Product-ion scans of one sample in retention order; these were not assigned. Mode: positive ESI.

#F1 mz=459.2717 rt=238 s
strong (>30%): 87.045 89.058 89.074 164.089 166.093 186.115 188.103 210.123 221.146 232.138 235.160 255.033 377.393 445.985

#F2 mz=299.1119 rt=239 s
strong (>30%): 107.053 107.964 167.071 213.059 239.243 249.097 257.241 264.088 279.139 299.111
medium (5-30%): 212.917 232.074 242.134 255.097

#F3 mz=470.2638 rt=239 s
strong (>30%): 470.260
medium (5-30%): 129.092 146.098 197.132 219.138 251.183 287.164 321.217 322.899 411.038 419.358 427.503 434.733 447.702

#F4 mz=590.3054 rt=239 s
strong (>30%): 590.302
medium (5-30%): 133.083 241.037 287.842 331.167 372.699 378.693 378.863 522.958 569.372 571.980 587.671 587.818 588.629

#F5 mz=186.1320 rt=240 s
strong (>30%): 163.114 181.127 186.132
medium (5-30%): 79.021 99.059 127.094 143.996 145.103 146.103 147.107 164.120 168.824 181.959 183.126

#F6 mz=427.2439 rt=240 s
strong (>30%): 107.972 124.086 133.090 168.104 210.126 239.126 243.155 274.134 280.160 423.998 425.284 427.243
medium (5-30%): 120.047 413.841

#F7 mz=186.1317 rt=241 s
strong (>30%): 127.093 145.100 163.113 165.116 181.128 182.129 186.135
medium (5-30%): 111.057 143.995 161.097 162.008 163.937 163.962 164.114

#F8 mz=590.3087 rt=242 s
strong (>30%): 133.084 146.088 188.103 189.040 197.112 254.110 295.155 331.178 434.484 449.216 494.762 501.942 587.336 588.068

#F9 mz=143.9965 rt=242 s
strong (>30%): 77.013 84.960 104.012 121.955 121.963 122.022 131.044 131.961 143.998
medium (5-30%): 103.958

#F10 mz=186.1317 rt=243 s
strong (>30%): 163.115 186.132
medium (5-30%): 125.983 127.096 128.074 128.949 145.101 156.969 161.056 164.120 165.026 174.210 181.122 182.128

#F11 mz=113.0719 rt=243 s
strong (>30%): 86.058 96.082 113.073
medium (5-30%): 87.062

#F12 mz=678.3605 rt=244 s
strong (>30%): 678.352
medium (5-30%): 154.089 254.144 278.892 374.227 463.246 500.774 568.848 620.360 640.706 641.179 644.785 675.887 676.611

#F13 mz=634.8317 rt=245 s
strong (>30%): 111.038 151.077 188.104 221.142 243.159 620.340 634.834
medium (5-30%): 177.109 200.229 210.114 219.058 309.202 319.885 493.590

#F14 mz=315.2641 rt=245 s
strong (>30%): 212.198 315.260
medium (5-30%): 127.110 135.052 143.091 155.137 198.951 218.914 233.054 275.046 297.209 298.242 310.991 313.099

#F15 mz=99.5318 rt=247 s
strong (>30%): 87.002 88.021 97.033
medium (5-30%): 79.015 80.994

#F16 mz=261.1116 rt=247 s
strong (>30%): 261.110
medium (5-30%): 176.092 186.793 203.031 217.949 235.928 239.978 240.043 254.966 259.094

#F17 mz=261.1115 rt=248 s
strong (>30%): 261.110
medium (5-30%): 88.074 120.861 150.064 171.105 194.102 212.919 221.046 236.953 237.946 238.047 240.147 243.975 254.957

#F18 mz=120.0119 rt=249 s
strong (>30%): 102.014 108.100 120.012

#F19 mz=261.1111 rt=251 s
strong (>30%): 261.110
medium (5-30%): 90.976 144.996 145.054 165.875 179.029 196.914 203.108 212.961 225.089 231.750 243.091 254.307 254.821

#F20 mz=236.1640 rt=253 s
strong (>30%): 149.004 184.942 193.917 194.949 219.176

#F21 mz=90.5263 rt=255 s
strong (>30%): 79.018 79.765 81.523 88.023 90.526

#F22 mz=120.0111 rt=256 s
strong (>30%): 78.984 102.014 120.011

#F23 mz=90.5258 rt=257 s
strong (>30%): 79.017 88.010 88.024
medium (5-30%): 82.423 88.190

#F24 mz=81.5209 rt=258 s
strong (>30%): 79.018
medium (5-30%): 79.499

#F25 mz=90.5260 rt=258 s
strong (>30%): 79.017 88.023
medium (5-30%): 88.058

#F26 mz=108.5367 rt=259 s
strong (>30%): 79.182 86.004 89.508 96.520 98.512
medium (5-30%): 97.344 97.513 98.140

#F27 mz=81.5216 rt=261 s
strong (>30%): 79.017 79.845

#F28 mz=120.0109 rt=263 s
strong (>30%): 120.012
medium (5-30%): 95.502 98.521 104.010 109.513 114.772

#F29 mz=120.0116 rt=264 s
strong (>30%): 120.011
medium (5-30%): 78.982 118.150

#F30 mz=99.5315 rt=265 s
strong (>30%): 81.521 85.515 88.020 89.023 92.414 92.684

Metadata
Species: Homo sapiens
MS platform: maXis
Run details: method: C18 reverse phase, ESI positive, maXis; extract: ethanol-water (1:1); clinical group: healthy; material: hand skin swab
Dataset: Trace detection of skin molecules on objects Volunteers 1-11 MS/MS Data
Repository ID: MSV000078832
